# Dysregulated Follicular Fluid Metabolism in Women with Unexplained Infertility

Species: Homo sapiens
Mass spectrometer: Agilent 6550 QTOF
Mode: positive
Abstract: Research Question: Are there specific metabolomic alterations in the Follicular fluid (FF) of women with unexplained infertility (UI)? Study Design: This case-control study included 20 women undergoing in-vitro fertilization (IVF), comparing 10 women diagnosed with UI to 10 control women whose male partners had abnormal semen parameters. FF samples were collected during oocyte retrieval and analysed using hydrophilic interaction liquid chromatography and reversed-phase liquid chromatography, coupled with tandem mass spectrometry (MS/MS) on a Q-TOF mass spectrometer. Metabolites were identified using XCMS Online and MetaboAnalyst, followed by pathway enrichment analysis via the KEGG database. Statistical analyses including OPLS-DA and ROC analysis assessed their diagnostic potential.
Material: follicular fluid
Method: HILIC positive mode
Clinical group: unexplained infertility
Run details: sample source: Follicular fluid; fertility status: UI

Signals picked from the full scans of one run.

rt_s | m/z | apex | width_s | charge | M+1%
994 | 579.4215 | 8.2e3 | 12 | - | -
994 | 436.1873 | 7.0e3 | 21 | - | -
994 | 179.0830 | 6.9e3 | 29 | - | -
994 | 302.3023 | 6.0e3 | 36 | - | -
994 | 330.3332 | 4.5e3 | 29 | - | -
994 | 427.0915 | 3.5e3 | 33 | - | -
994 | 178.0726 | 3.0e3 | 41 | - | -
994 | 365.2179 | 2.3e3 | 76 | - | -
994 | 468.9573 | 1.9e3 | 460 | - | -
994 | 570.9052 | 1.8e3 | 49 | - | -
994 | 258.2766 | 1.7e3 | 24 | - | -
994 | 301.1370 | 1.5e3 | 57 | - | -
998 | 447.3999 | 9.7e3 | 12 | - | -
998 | 369.3805 | 8.6e3 | 33 | 1 | 26
998 | 332.3280 | 4.5e3 | 36 | - | -
998 | 372.3431 | 3.4e3 | 28 | - | -
998 | 358.3641 | 3.2e3 | 33 | - | -
998 | 449.0731 | 3.1e3 | 33 | - | -
998 | 312.3596 | 3.0e3 | 29 | - | -
998 | 305.2999 | 2.1e3 | 24 | - | -
1002 | 121.0300 | 3.8e3 | 24 | - | -
1002 | 616.7602 | 1.9e3 | 211 | - | -
1002 | 272.2560 | 1.6e3 | 36 | - | -
1006 | 167.0322 | 5.7e3 | 16 | - | -
1006 | 103.9541 | 3.8e3 | 66 | - | -
1006 | 340.3905 | 3.8e3 | 35 | - | -
1006 | 136.0598 | 2.9e3 | 215 | - | -
1006 | 324.9249 | 2.2e3 | 106 | - | -
1006 | 263.0776 | 2.2e3 | 36 | - | -
1009 | 355.2810 | 8.3e3 | 16 | - | -
1009 | 144.9801 | 6.7e3 | 79 | - | -
1009 | 662.4934 | 3.6e3 | 17 | - | -
1009 | 110.0594 | 2.9e3 | 21 | - | -
1009 | 272.1000 | 2.0e3 | 228 | - | -
1014 | 515.4075 | 7.8e3 | 20 | - | -
1014 | 358.2249 | 5.2e3 | 44 | - | -
1014 | 402.8365 | 4.4e3 | 104 | - | -
1014 | 681.5721 | 4.2e3 | 20 | - | -
1014 | 595.3645 | 4.0e3 | 17 | - | -
1014 | 375.2585 | 3.8e3 | 35 | - | -
